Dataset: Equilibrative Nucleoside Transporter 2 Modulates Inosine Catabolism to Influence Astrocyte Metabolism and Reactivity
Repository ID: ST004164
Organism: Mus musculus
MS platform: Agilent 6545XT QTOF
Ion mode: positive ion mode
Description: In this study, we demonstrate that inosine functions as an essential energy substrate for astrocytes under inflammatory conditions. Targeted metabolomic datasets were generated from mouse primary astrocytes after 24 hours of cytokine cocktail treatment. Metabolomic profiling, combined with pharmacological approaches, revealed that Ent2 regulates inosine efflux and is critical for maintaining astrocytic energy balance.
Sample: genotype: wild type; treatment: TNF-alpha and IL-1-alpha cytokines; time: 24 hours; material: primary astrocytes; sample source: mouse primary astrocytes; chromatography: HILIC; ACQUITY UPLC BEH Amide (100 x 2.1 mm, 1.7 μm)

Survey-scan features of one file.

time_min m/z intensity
3.41 431.873 8.1e2
3.41 1021.729 5.1e2
3.43 825.777 7.2e2
3.43 1119.705 4.5e2
3.43 1314.657 3.1e2
3.43 1186.659 3.0e2
3.46 1120.702 5.5e2
3.50 1137.673 3.1e2
3.51 1214.681 7.1e2
3.53 1217.680 3.2e2
3.55 1166.692 4.8e2
3.56 1412.632 3.8e2
3.57 1215.682 4.6e2
3.58 1218.679 3.7e2
3.59 1216.681 8.1e2
3.60 1167.692 4.0e2
3.67 466.949 8.2e2
3.67 548.954 7.0e2
3.68 1038.970 1.1e3
3.68 1136.945 6.1e2
3.69 1104.999 1.1e3
3.69 1187.001 8.1e2
3.69 1120.972 7.6e2
3.69 696.984 4.9e2
3.69 614.982 4.0e2
3.70 907.979 2.8e2
3.71 892.005 4.0e2
3.71 944.988 2.8e2
3.71 952.972 2.6e2
3.71 1253.029 4.5e2
3.71 1112.985 4.5e2
3.71 974.007 3.7e2
3.72 1171.027 1.0e3
3.72 1030.981 6.0e2
3.72 821.982 2.5e2
3.73 777.990 8.5e2
3.73 941.995 6.0e2
3.73 1046.956 5.5e2
3.73 859.993 5.4e2
3.73 1128.957 4.9e2
3.74 374.962 1.1e3
3.74 816.922 1.1e3
3.74 695.988 9.5e2
3.74 613.985 8.7e2
3.74 898.926 7.8e2
3.74 450.977 5.5e2
3.74 1062.930 4.0e2
3.75 742.907 1.2e3
3.75 660.905 1.2e3
3.75 390.936 1.1e3
3.75 750.894 8.9e2
3.75 906.913 7.0e2
3.75 824.911 6.5e2
3.75 414.954 5.9e2
3.75 840.883 5.3e2
3.75 466.950 4.5e2
3.75 547.956 4.1e2
3.75 496.957 4.1e2
3.75 578.902 1.1e3
3.75 398.923 9.6e2
3.75 676.878 8.9e2
3.75 668.891 8.9e2
3.75 758.880 8.8e2
3.75 512.930 6.1e2
3.75 220.941 5.5e2
3.75 242.961 5.0e2
3.75 766.868 5.0e2
3.75 629.957 3.4e2
3.76 496.899 1.1e3
3.76 512.872 9.7e2
3.76 586.889 9.3e2
3.76 594.876 8.5e2
3.76 430.928 7.7e2
3.76 504.886 6.4e2
3.76 528.904 6.4e2
3.76 692.852 6.3e2
3.76 684.864 5.3e2
3.76 326.905 5.3e2
3.76 406.909 4.2e2
3.76 348.925 4.0e2
3.76 700.840 3.4e2
3.76 318.918 3.3e2
3.76 634.870 2.7e2
3.77 414.897 9.5e2
3.77 234.917 9.2e2
3.77 528.847 6.8e2
3.77 446.902 6.3e2
3.77 602.862 6.0e2
3.77 520.860 5.5e2
3.77 250.949 4.6e2
3.77 544.877 4.1e2
3.77 618.836 3.9e2
3.77 552.865 3.6e2
3.78 430.871 9.4e2
3.78 340.881 8.4e2
3.78 266.922 7.6e2
3.78 610.850 4.9e2
3.78 470.863 4.8e2
3.78 274.910 4.7e2
3.78 544.819 4.0e2
3.78 454.889 4.0e2
3.78 552.809 3.1e2
3.78 478.848 2.7e2
3.79 84.964 7.5e2
3.79 282.895 6.1e2
3.79 462.875 5.4e2
3.79 96.928 5.1e2
3.79 372.886 4.6e2
3.79 438.858 3.8e2
3.79 626.823 3.5e2
3.79 364.898 3.5e2
3.79 536.835 3.0e2
3.80 446.845 6.0e2
3.80 364.842 1.2e3
3.80 250.891 1.1e3
3.80 388.860 5.8e2
3.80 470.807 4.4e2
3.80 486.837 4.3e2
3.80 380.816 4.2e2
3.80 502.811 3.7e2
3.80 437.302 3.5e2
3.81 372.829 8.6e2
3.81 290.883 8.1e2
3.81 404.834 6.3e2
3.81 356.855 4.4e2
3.81 478.793 3.3e2
3.81 227.187 3.1e2
3.82 494.766 4.2e2
3.82 412.821 4.0e2
3.82 420.807 3.8e2
3.84 510.741 6.3e2
3.84 428.795 6.0e2
3.85 444.768 7.2e2
3.85 526.714 5.0e2
3.85 406.775 4.6e2
3.86 162.113 7.8e2
3.87 460.743 5.4e2
3.87 159.168 3.6e2
3.88 420.751 1.1e3
3.88 229.154 6.3e2
3.88 390.800 3.7e2
3.88 284.837 3.5e2
3.88 324.830 3.4e2
3.88 138.066 3.1e2
3.89 422.749 4.3e2
3.89 96.056 3.6e2
3.89 199.199 3.0e2
3.90 340.803 4.2e2
3.90 157.169 4.1e2
3.91 217.129 5.6e2
3.91 542.689 3.9e2
3.92 476.716 4.1e2
3.92 222.113 2.9e2
3.94 96.068 5.1e2
3.94 165.054 4.3e2
3.95 170.092 7.2e2
3.95 95.060 3.4e2
3.95 366.907 2.6e2
3.96 241.154 4.5e2
3.97 300.811 3.4e2
3.98 354.779 7.6e2
3.99 222.988 4.1e2
4.00 101.071 7.7e2
4.00 136.062 5.8e2
4.00 125.071 3.1e2
4.00 147.077 9.5e2
4.00 244.969 4.9e2
4.00 77.038 3.2e2
4.01 156.101 6.5e2
4.01 90.055 3.6e2
4.01 386.131 3.5e2
4.01 199.199 3.3e2
4.02 85.028 8.0e2
4.02 98.975 6.6e2
4.02 121.064 2.7e2
4.03 69.034 7.7e2
4.03 436.724 5.9e2
4.03 104.071 5.1e2
4.03 81.070 3.5e2
4.03 108.080 3.1e2
4.04 132.076 1.2e3
4.04 88.047 4.2e2
4.07 75.091 2.9e2
4.09 101.060 6.4e2
4.09 412.116 3.6e2
4.10 426.112 9.0e2
4.10 368.109 3.6e2
4.11 441.089 6.0e2
4.11 286.212 5.2e2
4.11 71.073 3.9e2
4.11 60.081 3.3e2
4.12 322.062 9.7e2
4.12 240.099 9.1e2
4.12 262.103 8.3e2
4.12 810.269 6.8e2
4.12 383.068 4.4e2
4.12 522.201 4.3e2
4.13 230.922 1.1e3
4.13 399.043 9.4e2
4.13 80.974 8.6e2
4.13 214.948 7.3e2
4.13 344.072 4.9e2
4.13 62.964 4.3e2
4.13 268.878 3.7e2
4.13 306.088 3.4e2
4.13 440.060 3.2e2
4.14 252.904 4.7e2
4.15 186.197 5.9e2
4.18 122.097 3.3e2
4.19 276.191 9.5e2
4.19 124.087 7.5e2
4.20 100.076 4.5e2
4.20 204.226 7.0e2
4.20 102.091 4.2e2
4.20 79.054 3.1e2
4.21 228.928 3.6e2
4.21 244.902 3.1e2
4.22 128.126 7.9e2
4.22 55.054 6.8e2
4.22 213.207 4.6e2
4.23 125.071 4.1e2
4.23 227.186 3.7e2
4.23 135.044 3.3e2
4.24 149.024 4.3e2
4.25 143.154 8.8e2
4.25 165.054 3.5e2
4.25 399.346 2.9e2
4.25 261.054 3.7e2
4.26 358.216 7.6e2
4.26 291.974 5.2e2
4.26 99.044 4.1e2
4.26 91.054 3.8e2
4.26 143.117 3.7e2
4.26 169.133 3.6e2
4.26 113.071 3.3e2
4.27 73.085 9.3e2
4.27 276.000 3.9e2
4.27 157.169 3.8e2
4.27 201.102 3.8e2
4.27 465.332 3.0e2
4.28 266.865 3.8e2
4.28 184.180 3.7e2
4.29 123.055 3.4e2
4.30 111.079 3.4e2
4.30 90.110 2.9e2
4.30 269.233 5.9e2
4.31 476.715 3.0e2
4.33 365.111 5.3e2
4.33 219.043 4.9e2
4.33 460.743 2.7e2
4.34 405.208 1.2e3
4.35 91.054 3.6e2
4.35 356.777 3.4e2
4.35 112.076 3.2e2
4.35 422.749 2.9e2
4.36 300.811 3.4e2
4.37 103.955 4.1e2
4.39 314.786 5.4e2
4.39 217.230 3.0e2
4.40 113.115 1.1e3
4.40 381.079 8.0e2
4.40 288.118 3.0e2
4.40 139.095 3.7e2
4.41 153.138 7.0e2
4.41 227.186 3.5e2
4.41 135.044 2.8e2
4.41 288.289 2.4e2
4.42 121.064 3.1e2
4.43 199.199 3.9e2
4.43 370.752 3.1e2
4.44 210.196 4.9e2
4.45 142.142 8.2e2
4.46 123.055 3.0e2
4.48 499.011 4.9e2
4.48 215.138 3.8e2
4.48 88.039 2.9e2
4.49 219.026 4.2e2
4.50 258.181 1.1e3
4.50 348.068 5.3e2
4.50 520.992 4.7e2
4.50 536.966 3.9e2
4.50 496.995 3.0e2
4.50 262.129 5.8e2
4.50 483.036 5.3e2
4.51 443.065 1.0e3
4.51 129.102 6.9e2
4.51 481.021 4.0e2
4.51 170.092 2.7e2
4.52 429.239 4.6e2
4.52 122.081 4.1e2
4.52 107.086 3.4e2
4.53 241.130 7.9e2
4.53 468.918 6.6e2
4.53 113.023 3.6e2
4.53 78.985 3.6e2
4.53 90.110 3.1e2
4.53 402.097 2.5e2
4.54 229.980 1.0e3
4.54 375.098 8.5e2
4.54 207.997 6.9e2
4.54 414.988 6.4e2
4.54 446.936 5.7e2
4.54 131.033 5.0e2
4.54 192.024 4.7e2
4.54 57.034 4.2e2
4.54 446.134 3.9e2
4.54 247.952 3.6e2
4.54 301.920 2.9e2
4.55 430.962 9.3e2
4.55 452.944 5.8e2
4.55 263.925 4.0e2
4.55 465.333 3.0e2
4.55 152.070 3.9e2
4.55 109.101 3.7e2
4.57 115.076 3.4e2
4.58 83.050 3.8e2
4.59 338.805 5.5e2
4.59 298.813 4.7e2
4.59 282.839 4.2e2
4.60 99.099 7.8e2
4.60 162.899 5.4e2
4.60 77.038 5.0e2
4.61 199.199 3.7e2
4.61 239.222 2.9e2
4.62 169.085 3.5e2
4.63 347.084 5.3e2
4.64 74.024 6.3e2
4.64 402.929 5.6e2
4.64 140.126 5.3e2
4.64 386.957 5.2e2
4.64 100.076 4.7e2
4.64 424.913 4.5e2
4.64 305.200 4.0e2
4.64 440.887 3.9e2
4.64 418.904 3.2e2
4.65 233.936 3.7e2
4.65 249.911 2.7e2
4.65 215.964 1.0e3
4.65 209.956 7.9e2
4.65 88.040 7.3e2
4.65 95.060 5.6e2
4.65 246.079 4.2e2
4.65 109.065 4.0e2
4.65 408.939 2.9e2
4.65 137.097 2.6e2
4.66 181.109 8.3e2
4.66 210.087 7.3e2
4.66 198.087 3.4e2
4.68 217.154 3.1e2
4.69 153.091 3.1e2
4.70 200.095 1.1e3
4.70 70.065 7.4e2
4.70 123.055 3.5e2
4.70 162.076 8.5e2
4.70 156.102 6.5e2
4.70 121.040 2.4e2
4.71 245.113 7.1e2
4.71 94.065 2.4e2
4.72 108.080 4.6e2
4.73 157.169 4.5e2
4.74 178.873 8.1e2
4.75 298.813 5.7e2
4.75 121.064 2.9e2
4.75 465.332 2.7e2
4.76 354.778 3.0e2
4.77 261.144 1.2e3
4.77 338.805 4.7e2
4.77 130.050 3.9e2
4.77 109.064 3.4e2
4.77 239.223 2.7e2
4.78 98.975 8.9e2
4.78 75.092 4.7e2
4.78 261.174 4.5e2
4.79 420.751 3.8e2
4.80 156.149 7.8e2
4.80 249.108 4.4e2
4.80 139.094 2.8e2
4.80 120.065 3.9e2
4.80 217.230 2.8e2
4.80 74.096 2.6e2
4.81 147.169 9.3e2
4.81 109.101 5.0e2
4.81 112.076 3.1e2
4.81 121.040 2.3e2
4.82 282.839 6.7e2
4.83 237.194 2.6e2
4.85 330.073 4.9e2
4.85 447.985 3.1e2
4.85 308.091 9.2e2
4.85 346.047 6.1e2
4.85 111.079 4.5e2
4.85 137.097 3.4e2
4.86 122.097 4.4e2
4.86 474.094 4.0e2
4.86 102.055 3.0e2
4.87 100.112 4.1e2
4.87 128.070 3.1e2
4.88 199.198 3.5e2
4.89 296.116 5.7e2
4.89 127.075 2.7e2
